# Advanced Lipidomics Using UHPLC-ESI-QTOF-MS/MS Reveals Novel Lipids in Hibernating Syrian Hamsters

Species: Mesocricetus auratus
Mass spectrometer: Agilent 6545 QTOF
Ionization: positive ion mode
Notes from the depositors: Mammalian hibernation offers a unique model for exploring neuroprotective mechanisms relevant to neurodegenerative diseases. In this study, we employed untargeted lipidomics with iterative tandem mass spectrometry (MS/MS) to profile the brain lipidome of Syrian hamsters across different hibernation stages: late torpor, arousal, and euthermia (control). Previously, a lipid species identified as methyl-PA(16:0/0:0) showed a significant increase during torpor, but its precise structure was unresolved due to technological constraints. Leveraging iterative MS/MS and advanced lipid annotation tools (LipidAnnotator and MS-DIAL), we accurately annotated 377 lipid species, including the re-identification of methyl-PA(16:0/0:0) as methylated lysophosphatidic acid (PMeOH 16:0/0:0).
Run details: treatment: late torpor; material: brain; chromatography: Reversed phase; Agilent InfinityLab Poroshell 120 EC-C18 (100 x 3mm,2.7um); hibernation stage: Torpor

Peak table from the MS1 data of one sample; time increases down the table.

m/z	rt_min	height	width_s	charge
860.588	9.06	7.5e2	7	-
748.570	9.06	6.4e2	7	-
413.266	9.06	6.1e2	63	-
258.181	9.06	5.9e2	94	-
768.555	9.08	5.1e3	11	-
836.596	9.08	4.6e3	9	1
826.642	9.08	2.7e3	8	1
861.585	9.08	2.6e3	9	1
941.536	9.08	1.5e3	8	1
857.573	9.08	1.1e3	9	1
997.874	9.08	9.9e2	12	1
807.571	9.08	9.3e2	20	-
847.562	9.08	8.7e2	4	2
850.607	9.08	8.4e2	8	-
826.563	9.08	6.5e2	4	-
1455.124	9.08	5.8e2	4	-
775.565	9.09	2.6e3	6	-
795.575	9.09	2.4e3	7	-
811.547	9.09	1.3e3	8	-
1462.203	9.09	1.1e3	7	1
820.522	9.09	8.8e2	8	-
873.546	9.09	7.5e2	8	-
706.540	9.09	5.8e2	10	-
104.107	9.11	5.7e3	10	-
250.143	9.11	8.3e2	97	-
849.045	9.11	8.2e2	9	2
1485.188	9.11	7.3e2	7	-
228.179	9.11	7.2e2	56	-
921.564	9.11	6.6e2	5	-
1026.507	9.11	6.3e2	5	-
806.567	9.13	1.9e3	15	-
1458.087	9.13	6.6e2	6	1
943.530	9.13	6.1e2	6	-
755.070	9.14	5.2e3	8	1
1487.139	9.14	3.3e3	8	1
854.531	9.14	9.9e2	11	-
950.264	9.14	8.0e2	5	-
1122.352	9.14	7.5e2	6	2
908.238	9.14	6.9e2	9	-
944.499	9.16	1.9e3	15	-
